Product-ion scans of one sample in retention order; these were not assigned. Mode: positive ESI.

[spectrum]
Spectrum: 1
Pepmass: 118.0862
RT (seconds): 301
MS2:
117.075,16
118.087,100

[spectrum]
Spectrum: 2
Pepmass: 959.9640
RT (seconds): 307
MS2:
222.899,21
431.961,17
434.728,17
449.199,17
511.239,19
575.041,16
815.183,16
950.492,20
958.016,33
959.968,100

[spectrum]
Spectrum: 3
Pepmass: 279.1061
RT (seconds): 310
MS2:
81.032,12
97.002,9
149.027,24
173.042,100
174.040,10
177.162,12
185.080,12
227.163,14
277.142,9
279.104,15

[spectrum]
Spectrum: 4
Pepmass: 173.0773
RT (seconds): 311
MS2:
90.901,14
150.011,15
155.107,11
173.077,100

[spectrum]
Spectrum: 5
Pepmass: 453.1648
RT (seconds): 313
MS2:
93.031,9
114.070,10
205.033,10
207.065,11
265.172,9
359.236,9
395.058,10
412.244,13
434.307,16
453.166,100

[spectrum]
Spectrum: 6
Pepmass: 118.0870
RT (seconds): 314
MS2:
98.061,31
118.086,100

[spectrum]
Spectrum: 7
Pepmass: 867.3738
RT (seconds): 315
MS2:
438.187,4
453.166,100
454.173,26
455.159,10

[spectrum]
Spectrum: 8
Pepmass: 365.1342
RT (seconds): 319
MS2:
152.120,9
173.158,7
305.137,11
307.111,8
317.223,11
322.151,7
325.167,7
341.194,11
342.177,8
365.131,100

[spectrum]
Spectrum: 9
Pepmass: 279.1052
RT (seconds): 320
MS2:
91.050,22
99.004,31
117.067,21
123.043,25
159.113,17
173.042,100
183.137,17
223.099,17
233.133,21
279.106,29

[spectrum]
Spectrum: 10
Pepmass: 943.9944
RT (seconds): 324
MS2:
218.047,13
278.853,9
311.134,24
343.125,14
407.916,15
473.084,14
603.276,9
847.175,9
849.263,9
943.996,100

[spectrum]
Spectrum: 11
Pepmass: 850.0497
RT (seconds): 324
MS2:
348.971,5
359.946,6
529.123,5
566.937,5
584.002,5
610.365,6
676.000,9
807.993,100
809.011,24
850.043,45

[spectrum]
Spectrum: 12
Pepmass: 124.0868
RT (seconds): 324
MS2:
107.056,21
124.087,100

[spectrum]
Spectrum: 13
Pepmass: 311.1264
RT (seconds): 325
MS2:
142.941,12
176.975,16
190.999,11
193.168,14
237.108,12
287.115,9
293.186,10
294.212,9
309.164,8
311.126,100

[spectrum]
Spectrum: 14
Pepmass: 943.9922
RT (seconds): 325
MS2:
279.116,16
312.134,11
491.968,10
582.652,14
644.261,8
710.245,8
712.994,9
907.118,8
919.292,10
943.985,100

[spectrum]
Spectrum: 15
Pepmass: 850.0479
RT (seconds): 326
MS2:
409.942,5
432.953,6
460.998,6
523.942,9
543.952,5
563.979,8
583.979,8
800.040,6
808.003,100
809.015,15

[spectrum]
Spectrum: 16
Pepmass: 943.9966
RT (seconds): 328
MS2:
209.074,13
266.117,15
280.840,10
337.111,10
359.031,11
530.861,11
719.076,12
732.999,14
905.958,14
943.986,100

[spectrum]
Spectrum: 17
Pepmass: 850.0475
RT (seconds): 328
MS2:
248.915,7
299.931,9
329.988,8
339.942,7
543.963,14
583.965,8
675.991,15
808.000,100
809.006,16
850.049,66

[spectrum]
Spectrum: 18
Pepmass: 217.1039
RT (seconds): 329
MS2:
131.093,11
151.930,19
152.898,18
174.997,11
190.039,4
201.116,16
217.105,100

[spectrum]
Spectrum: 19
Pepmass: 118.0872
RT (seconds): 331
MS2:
117.963,13
118.034,13
118.087,100
118.122,24

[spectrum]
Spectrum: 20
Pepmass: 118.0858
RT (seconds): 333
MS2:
92.968,18
100.115,13
118.087,100

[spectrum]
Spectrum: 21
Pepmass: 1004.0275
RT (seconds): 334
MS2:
194.098,15
490.665,14
748.819,14
917.445,11
941.849,16
943.987,100
944.072,19
944.987,27
945.968,16
958.028,15

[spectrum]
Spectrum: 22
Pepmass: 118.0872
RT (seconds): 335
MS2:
117.059,26
118.087,100
118.202,6

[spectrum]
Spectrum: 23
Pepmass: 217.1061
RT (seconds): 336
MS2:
169.994,9
174.097,15
215.218,5
217.103,100

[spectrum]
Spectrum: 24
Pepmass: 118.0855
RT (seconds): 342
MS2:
118.050,11
118.085,100
118.125,15

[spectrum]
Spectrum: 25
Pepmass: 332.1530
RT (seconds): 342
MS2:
149.056,100
150.057,37
173.128,21
197.097,20
204.099,20
275.133,17
293.240,20
297.280,16
315.121,16
330.089,20

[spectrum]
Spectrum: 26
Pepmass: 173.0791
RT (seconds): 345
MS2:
99.097,17
150.018,18
153.058,19
167.954,14
173.077,100

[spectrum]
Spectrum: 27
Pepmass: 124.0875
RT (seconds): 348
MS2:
106.064,5
124.084,100

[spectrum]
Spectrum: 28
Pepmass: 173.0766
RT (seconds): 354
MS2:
109.104,21
118.072,20
127.079,23
149.940,18
150.010,16
167.943,13
168.024,23
173.078,100

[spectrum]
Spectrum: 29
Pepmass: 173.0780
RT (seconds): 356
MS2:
98.999,11
108.089,20
173.079,100

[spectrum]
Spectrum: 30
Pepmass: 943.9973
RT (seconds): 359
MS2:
207.918,14
217.068,10
373.155,12
445.175,12
448.848,9
510.113,8
560.893,10
616.958,17
835.006,10
943.999,100

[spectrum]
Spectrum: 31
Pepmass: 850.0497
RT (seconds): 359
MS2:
140.069,8
227.925,16
411.937,14
419.983,8
433.928,8
451.956,11
583.967,9
675.984,22
808.006,100
809.009,15

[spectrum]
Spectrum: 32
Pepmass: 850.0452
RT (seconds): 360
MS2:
229.920,12
319.948,8
523.951,17
543.980,10
561.971,9
607.975,9
675.973,20
807.998,100
809.004,34
850.052,37

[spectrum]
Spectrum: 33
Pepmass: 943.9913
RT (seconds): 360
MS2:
307.053,8
329.126,12
418.812,12
461.705,8
507.091,12
515.050,17
595.872,8
628.996,16
822.985,10
943.989,100

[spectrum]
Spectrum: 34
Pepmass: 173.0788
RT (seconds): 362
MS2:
149.940,3
151.935,18
155.108,16
169.133,4
173.078,100

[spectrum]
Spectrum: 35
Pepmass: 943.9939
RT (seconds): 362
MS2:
149.100,6
331.218,12
397.170,8
416.916,8
542.203,11
613.105,11
678.043,6
784.971,11
851.078,8
944.006,100

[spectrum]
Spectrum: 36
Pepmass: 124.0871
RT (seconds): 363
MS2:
123.076,11
124.028,14
124.085,100

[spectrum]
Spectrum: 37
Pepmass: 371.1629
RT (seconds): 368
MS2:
124.083,40
158.961,16
248.176,24
268.268,34
288.899,10
306.191,15
327.154,11
330.160,27
369.304,37
371.168,100

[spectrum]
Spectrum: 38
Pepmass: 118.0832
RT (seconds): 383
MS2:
99.949,12
118.084,100

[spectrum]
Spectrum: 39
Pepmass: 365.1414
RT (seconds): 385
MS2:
223.122,56
237.140,63
243.124,36
254.159,48
267.144,51
294.152,51
306.270,43
363.138,37
363.220,100
363.286,62

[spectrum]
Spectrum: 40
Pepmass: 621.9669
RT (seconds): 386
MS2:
197.118,48
223.894,46
242.915,50
254.920,69
290.913,87
309.970,50
344.252,50
393.964,57
456.019,59
539.962,100

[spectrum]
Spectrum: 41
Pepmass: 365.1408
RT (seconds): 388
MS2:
103.085,100
137.055,83
155.105,93
181.078,98
196.052,78
237.090,76
239.130,71
285.196,86
305.157,90
359.221,81

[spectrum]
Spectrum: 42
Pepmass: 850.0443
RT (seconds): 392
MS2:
319.934,7
451.965,9
472.950,8
563.940,8
592.032,7
675.981,9
765.972,7
808.005,100
809.008,16
850.047,42

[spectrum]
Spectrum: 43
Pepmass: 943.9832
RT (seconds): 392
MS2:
293.093,15
294.964,14
307.184,25
426.058,18
455.135,24
589.264,17
629.697,14
646.162,19
759.067,35
943.974,100

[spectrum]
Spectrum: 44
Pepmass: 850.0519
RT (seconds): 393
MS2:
265.149,9
270.914,7
287.152,7
319.936,10
435.172,6
451.951,13
481.970,8
675.979,14
808.014,100
850.047,52

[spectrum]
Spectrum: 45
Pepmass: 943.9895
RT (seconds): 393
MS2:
270.179,9
293.038,8
313.873,10
424.722,5
557.265,5
570.783,11
579.081,12
729.983,13
761.366,6
943.998,100

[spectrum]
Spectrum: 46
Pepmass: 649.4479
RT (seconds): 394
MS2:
99.042,28
277.136,26
319.016,20
337.106,34
338.111,27
469.244,18
549.005,26
559.254,20
633.216,18
649.457,100

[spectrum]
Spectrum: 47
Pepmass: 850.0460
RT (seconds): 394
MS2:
237.969,6
245.939,6
257.150,6
299.936,9
306.154,6
543.964,14
675.995,9
808.006,100
809.005,24
850.054,36

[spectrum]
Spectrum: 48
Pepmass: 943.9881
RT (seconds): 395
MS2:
360.888,10
473.244,8
497.331,10
558.570,7
641.277,7
670.257,8
679.764,9
690.016,10
791.728,9
943.991,100

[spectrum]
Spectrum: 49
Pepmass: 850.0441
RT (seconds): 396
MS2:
179.076,7
320.920,7
334.895,7
431.949,11
460.010,7
472.272,8
543.967,8
569.050,8
808.012,100
809.005,20

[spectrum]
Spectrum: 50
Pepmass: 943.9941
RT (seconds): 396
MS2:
327.150,10
337.101,26
464.656,8
489.920,11
521.180,8
540.887,10
664.116,9
737.347,13
850.807,9
943.992,100

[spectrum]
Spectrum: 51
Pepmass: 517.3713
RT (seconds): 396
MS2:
113.129,32
239.132,18
291.012,21
305.136,30
315.184,19
323.141,22
344.072,21
381.086,23
471.338,20
517.376,100

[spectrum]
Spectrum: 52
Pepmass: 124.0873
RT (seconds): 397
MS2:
113.962,7
124.088,100

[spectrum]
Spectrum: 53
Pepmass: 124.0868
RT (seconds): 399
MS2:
123.056,10
124.038,13
124.087,100
124.396,4
124.462,4
124.510,4

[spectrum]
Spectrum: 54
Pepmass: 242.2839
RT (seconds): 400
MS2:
121.102,11
165.119,8
220.994,8
223.205,6
227.123,6
240.234,3
242.281,100

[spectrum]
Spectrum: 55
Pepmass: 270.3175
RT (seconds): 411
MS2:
128.147,8
169.165,7
209.113,4
229.213,9
231.132,4
268.166,9
268.233,3
270.320,100

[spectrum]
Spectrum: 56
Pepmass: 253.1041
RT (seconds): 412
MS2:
124.106,18
136.048,32
165.090,25
177.165,9
183.121,10
231.910,31
237.112,22
237.215,5
249.963,14
253.105,100

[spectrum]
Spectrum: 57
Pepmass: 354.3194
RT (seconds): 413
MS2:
117.071,20
165.087,28
181.104,31
279.173,24
295.184,25
296.192,19
311.188,18
331.297,100
349.309,14
354.317,41

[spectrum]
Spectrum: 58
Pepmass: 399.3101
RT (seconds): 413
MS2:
263.119,59
276.102,25
289.254,60
309.212,100
323.151,75
341.292,29
347.182,60
397.293,75

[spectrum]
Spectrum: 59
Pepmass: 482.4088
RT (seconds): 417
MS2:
133.088,14
239.146,12
283.175,100
284.197,22
295.047,14
299.067,11
304.999,14
421.221,22
467.313,11
480.370,12

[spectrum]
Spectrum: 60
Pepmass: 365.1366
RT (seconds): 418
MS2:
306.211,13
319.151,11
328.165,6
363.063,5
365.137,100

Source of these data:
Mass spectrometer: maXis
Run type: blank
Dataset: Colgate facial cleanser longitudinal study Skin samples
